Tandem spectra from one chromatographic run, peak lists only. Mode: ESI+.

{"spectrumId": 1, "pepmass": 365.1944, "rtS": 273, "mz": [97.062, 149.094, 205.120, 221.115, 249.109, 305.135, 347.179, 349.198, 363.180, 363.216, 365.193], "rel": [57, 78, 62, 99, 57, 54, 128, 127, 81, 253, 1000]}

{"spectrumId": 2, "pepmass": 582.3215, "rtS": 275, "mz": [106.030, 109.028, 124.039, 127.040, 133.065, 140.067, 227.093, 228.103, 250.068, 268.081, 423.991, 579.318, 579.346, 579.406, 582.324], "rel": [82, 69, 244, 52, 95, 66, 46, 49, 77, 361, 45, 86, 97, 56, 1000]}

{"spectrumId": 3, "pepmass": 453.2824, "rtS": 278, "mz": [127.074, 140.067, 335.146, 335.184, 393.179, 393.229, 433.255, 434.262, 435.231, 450.254, 451.234, 451.266, 453.280], "rel": [63, 77, 56, 67, 60, 52, 138, 83, 54, 110, 568, 1000, 841]}

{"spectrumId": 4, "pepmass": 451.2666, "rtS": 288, "mz": [207.099, 227.128, 245.137, 333.172, 335.178, 391.208, 393.225, 430.329, 431.233, 431.329, 449.248, 451.269], "rel": [53, 66, 69, 58, 66, 65, 56, 122, 71, 81, 578, 1000]}

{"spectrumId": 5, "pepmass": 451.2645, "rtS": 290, "mz": [125.097, 128.073, 245.137, 251.124, 333.168, 335.186, 393.232, 430.329, 431.242, 431.338, 449.247, 451.265], "rel": [76, 59, 78, 49, 59, 73, 45, 184, 55, 69, 470, 1000]}

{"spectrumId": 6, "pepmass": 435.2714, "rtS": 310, "mz": [124.086, 125.094, 204.047, 237.113, 307.147, 319.150, 320.155, 333.168, 335.184, 336.184, 377.195, 377.228, 417.229, 417.261, 418.269, 433.221, 433.253, 435.269], "rel": [31, 27, 29, 28, 26, 133, 37, 27, 71, 24, 53, 50, 29, 41, 24, 184, 203, 1000]}

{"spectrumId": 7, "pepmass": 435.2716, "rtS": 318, "mz": [97.064, 291.193, 293.130, 377.229, 389.243, 414.333, 417.260, 433.215, 433.254, 435.270], "rel": [38, 73, 38, 44, 41, 42, 85, 179, 197, 1000]}

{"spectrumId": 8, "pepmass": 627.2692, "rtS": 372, "mz": [187.111, 213.040, 213.112, 227.058, 227.128, 228.133, 231.054, 245.070, 249.060, 263.083, 301.098, 401.150, 439.164, 440.168, 441.170, 453.177, 454.188, 457.173, 458.178, 477.995, 479.999, 542.009, 560.019, 623.042, 624.032, 625.038, 625.342, 627.269], "rel": [61, 65, 107, 115, 565, 67, 104, 119, 68, 182, 65, 54, 505, 116, 110, 187, 102, 296, 57, 59, 67, 124, 59, 58, 1000, 179, 65, 884]}

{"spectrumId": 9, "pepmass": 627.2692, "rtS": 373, "mz": [97.103, 99.082, 167.071, 210.078, 227.127, 397.169, 437.218, 439.166, 453.177, 542.010, 622.032, 624.034, 624.303, 624.374, 625.033, 625.333, 627.265], "rel": [63, 53, 54, 54, 58, 49, 56, 48, 66, 66, 49, 1000, 214, 54, 250, 141, 137]}

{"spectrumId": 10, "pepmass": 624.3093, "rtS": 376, "mz": [393.970, 455.988, 475.993, 477.989, 540.006, 558.017, 622.029], "rel": [22, 21, 25, 39, 117, 34, 1000]}

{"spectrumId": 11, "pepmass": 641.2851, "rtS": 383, "mz": [125.096, 189.110, 209.116, 227.059, 227.128, 228.135, 245.070, 263.079, 283.085, 301.098, 319.108, 397.152, 415.165, 416.176, 437.192, 439.202, 453.110, 453.180, 454.186, 455.186, 457.172, 471.192, 472.202, 473.198, 638.366, 638.419, 639.346, 641.285], "rel": [62, 39, 59, 97, 964, 116, 190, 170, 72, 101, 39, 74, 93, 32, 198, 42, 46, 943, 297, 62, 39, 407, 92, 38, 50, 34, 47, 1000]}

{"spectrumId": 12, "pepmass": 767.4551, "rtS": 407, "mz": [99.988, 227.131, 437.213, 579.348, 580.358, 765.395, 765.434, 767.451], "rel": [68, 68, 134, 166, 55, 60, 168, 1000]}

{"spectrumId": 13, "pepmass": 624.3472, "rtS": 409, "mz": [393.970, 455.987, 475.992, 477.989, 540.005, 558.015, 622.029], "rel": [20, 22, 22, 48, 111, 30, 1000]}

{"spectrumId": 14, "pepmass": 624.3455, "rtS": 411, "mz": [393.970, 455.987, 475.994, 477.987, 540.005, 558.018, 622.029], "rel": [23, 23, 21, 44, 113, 39, 1000]}

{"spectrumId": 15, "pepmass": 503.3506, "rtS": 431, "mz": [123.079, 195.003, 313.218, 313.280, 445.272, 503.355], "rel": [53, 59, 160, 59, 49, 1000]}

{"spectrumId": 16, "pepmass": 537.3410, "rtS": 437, "mz": [419.194, 535.318, 535.370, 537.341], "rel": [53, 120, 56, 1000]}

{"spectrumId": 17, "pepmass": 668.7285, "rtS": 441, "mz": [144.078, 193.109, 243.169, 262.923, 355.183, 623.340, 625.037, 644.374, 665.347, 665.394, 666.726, 668.724], "rel": [76, 59, 68, 71, 68, 95, 61, 60, 81, 78, 67, 1000]}

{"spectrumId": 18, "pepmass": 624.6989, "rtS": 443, "mz": [393.971, 455.986, 475.994, 477.988, 540.006, 558.016, 622.028, 623.031, 624.698], "rel": [29, 22, 26, 46, 114, 34, 1000, 161, 32]}

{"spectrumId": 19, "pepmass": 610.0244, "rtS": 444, "mz": [121.063, 123.041, 133.085, 166.088, 407.196, 566.340, 607.356, 607.382, 608.014, 608.358, 610.023], "rel": [29, 26, 32, 23, 27, 28, 36, 55, 41, 58, 1000]}

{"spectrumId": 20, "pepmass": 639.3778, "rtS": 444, "mz": [144.080, 169.047, 595.366, 595.680, 636.429, 637.305, 637.372, 639.372], "rel": [62, 47, 71, 118, 102, 50, 204, 1000]}

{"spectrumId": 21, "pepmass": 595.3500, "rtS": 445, "mz": [121.063, 177.112, 189.106, 451.224, 592.400, 593.348, 593.678, 595.349], "rel": [39, 54, 29, 29, 31, 130, 66, 1000]}

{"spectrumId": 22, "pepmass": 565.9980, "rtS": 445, "mz": [133.086, 166.091, 282.277, 375.211, 379.208, 563.345, 563.988, 564.330, 564.379, 565.995], "rel": [70, 38, 47, 41, 43, 172, 86, 179, 51, 1000]}

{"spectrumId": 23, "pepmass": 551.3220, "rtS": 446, "mz": [144.075, 193.124, 209.074, 227.129, 507.303, 509.601, 548.345, 549.309, 549.366, 549.653, 551.318], "rel": [73, 44, 53, 46, 60, 43, 49, 85, 69, 52, 1000]}

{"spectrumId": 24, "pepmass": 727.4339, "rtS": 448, "mz": [93.072, 125.096, 133.085, 161.095, 166.092, 227.126, 537.341, 689.417, 724.415, 725.424, 727.435], "rel": [44, 49, 64, 49, 56, 94, 46, 43, 87, 59, 1000]}

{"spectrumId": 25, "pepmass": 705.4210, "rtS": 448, "mz": [133.085, 227.127, 291.230, 644.008, 687.084, 701.755, 702.094, 702.423, 702.754, 703.387, 705.422], "rel": [49, 79, 45, 50, 39, 79, 81, 93, 45, 47, 1000]}

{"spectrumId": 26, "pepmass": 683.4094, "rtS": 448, "mz": [89.060, 154.130, 227.199, 639.278, 680.417, 681.407, 683.410], "rel": [76, 44, 76, 71, 55, 140, 1000]}

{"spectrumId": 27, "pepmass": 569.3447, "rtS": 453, "mz": [133.081, 177.112, 227.126, 383.242, 465.230, 567.286, 567.344, 567.667, 569.343], "rel": [49, 67, 38, 41, 88, 38, 119, 42, 1000]}

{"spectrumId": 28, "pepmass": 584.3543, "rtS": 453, "mz": [89.060, 97.100, 125.097, 143.106, 171.102, 177.115, 193.090, 209.112, 211.095, 212.095, 227.126, 371.245, 387.216, 393.225, 394.232, 395.237, 437.222, 438.211, 438.240, 558.021, 581.328, 582.007, 582.245, 582.332, 584.355], "rel": [40, 28, 65, 28, 36, 26, 29, 27, 198, 34, 52, 166, 38, 400, 111, 26, 83, 42, 48, 40, 1000, 46, 29, 607, 531]}

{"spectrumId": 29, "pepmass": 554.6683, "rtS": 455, "mz": [83.088, 109.103, 125.096, 127.112, 153.093, 171.102, 189.115, 227.128, 371.245, 385.174, 397.217, 415.230, 551.339, 551.633, 552.351, 552.658, 554.669], "rel": [66, 56, 263, 73, 73, 292, 85, 256, 226, 59, 154, 113, 174, 103, 72, 121, 1000]}

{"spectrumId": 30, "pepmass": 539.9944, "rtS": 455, "mz": [89.061, 133.083, 144.079, 200.952, 227.128, 253.159, 537.300, 537.335, 537.981, 538.323, 539.991], "rel": [51, 47, 60, 55, 47, 49, 59, 85, 64, 85, 1000]}

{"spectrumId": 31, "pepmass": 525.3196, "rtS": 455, "mz": [341.304, 523.251, 523.307, 523.355, 525.318], "rel": [117, 44, 102, 102, 1000]}

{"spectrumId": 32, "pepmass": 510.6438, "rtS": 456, "mz": [89.060, 385.172, 507.312, 507.550], "rel": [553, 566, 1000, 657]}

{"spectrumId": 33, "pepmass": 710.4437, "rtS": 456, "mz": [89.058, 133.088, 259.207, 305.141, 707.415, 707.486, 708.450, 710.441], "rel": [21, 26, 17, 20, 36, 28, 23, 1000]}

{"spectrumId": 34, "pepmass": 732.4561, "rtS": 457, "mz": [133.084, 151.111, 177.117, 333.190, 443.191, 729.456, 732.455], "rel": [25, 22, 20, 19, 18, 40, 1000]}

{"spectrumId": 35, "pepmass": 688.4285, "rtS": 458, "mz": [89.060, 123.080, 227.129, 320.141, 387.228, 505.353, 506.351, 605.415, 629.345, 685.422, 686.435, 688.430], "rel": [15, 15, 15, 13, 13, 28, 14, 14, 17, 41, 17, 1000]}

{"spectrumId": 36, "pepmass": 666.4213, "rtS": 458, "mz": [86.098, 123.042, 177.109, 184.073, 185.076, 311.294, 622.026, 663.309, 663.363, 663.426, 666.416], "rel": [19, 14, 15, 389, 20, 16, 13, 15, 24, 26, 1000]}

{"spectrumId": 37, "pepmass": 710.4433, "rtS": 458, "mz": [227.127, 644.417, 644.894, 707.345, 707.437, 708.453, 710.443], "rel": [42, 48, 40, 40, 88, 54, 1000]}

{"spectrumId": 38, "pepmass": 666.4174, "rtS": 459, "mz": [133.085, 153.093, 184.072, 200.950, 622.026, 663.304, 663.339, 663.401, 663.457, 666.416], "rel": [28, 29, 190, 42, 28, 35, 54, 48, 44, 1000]}

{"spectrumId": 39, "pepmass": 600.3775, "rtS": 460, "mz": [109.099, 133.086, 227.124, 597.375, 598.392, 600.377], "rel": [26, 31, 27, 35, 31, 1000]}

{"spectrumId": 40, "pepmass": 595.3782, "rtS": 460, "mz": [593.334, 593.394, 595.378], "rel": [133, 91, 1000]}

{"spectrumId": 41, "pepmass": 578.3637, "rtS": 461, "mz": [137.056, 177.109, 575.336, 575.402, 576.407, 578.365], "rel": [28, 28, 49, 51, 42, 1000]}

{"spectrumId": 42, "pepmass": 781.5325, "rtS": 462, "mz": [80.946, 227.125, 345.238, 373.228, 661.469, 778.469, 779.424, 779.474, 781.531], "rel": [29, 35, 38, 36, 44, 33, 87, 55, 1000]}

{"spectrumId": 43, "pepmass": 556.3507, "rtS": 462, "mz": [357.229, 373.225, 553.358, 554.345, 556.350], "rel": [66, 48, 65, 76, 1000]}

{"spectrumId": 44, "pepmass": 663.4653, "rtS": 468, "mz": [455.350, 461.285, 661.423, 663.466], "rel": [33, 33, 99, 1000]}

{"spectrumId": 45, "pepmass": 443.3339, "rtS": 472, "mz": [109.100, 283.264, 340.329, 365.230, 441.324, 443.333], "rel": [35, 127, 54, 32, 37, 1000]}

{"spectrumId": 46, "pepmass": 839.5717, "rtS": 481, "mz": [184.073, 226.951, 836.505, 837.451, 839.573], "rel": [39, 43, 36, 64, 1000]}

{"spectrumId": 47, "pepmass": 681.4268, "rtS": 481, "mz": [227.133, 678.463, 679.406, 681.430], "rel": [76, 54, 131, 1000]}

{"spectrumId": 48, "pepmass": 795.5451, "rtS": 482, "mz": [135.120, 216.927, 606.559, 792.519, 793.435, 793.469, 795.547], "rel": [19, 27, 17, 40, 30, 39, 1000]}

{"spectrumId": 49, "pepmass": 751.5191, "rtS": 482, "mz": [125.097, 159.112, 184.072, 551.315, 577.512, 748.423, 749.414, 751.519], "rel": [15, 14, 29, 14, 15, 17, 32, 1000]}

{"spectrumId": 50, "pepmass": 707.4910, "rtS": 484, "mz": [90.980, 227.130, 705.428, 707.492], "rel": [12, 12, 29, 1000]}

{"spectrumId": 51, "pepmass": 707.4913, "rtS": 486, "mz": [184.071, 704.424, 705.417, 707.492], "rel": [18, 17, 75, 1000]}

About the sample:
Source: Homo sapiens
Acquired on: maXis
Preparation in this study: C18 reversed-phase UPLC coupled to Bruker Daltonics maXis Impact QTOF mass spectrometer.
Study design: Human fecal samples analysed by untargeted LC-MS metabolomics.
Material: feces
Method: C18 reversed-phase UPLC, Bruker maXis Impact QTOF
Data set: ONR - Human- QTOF
Accession: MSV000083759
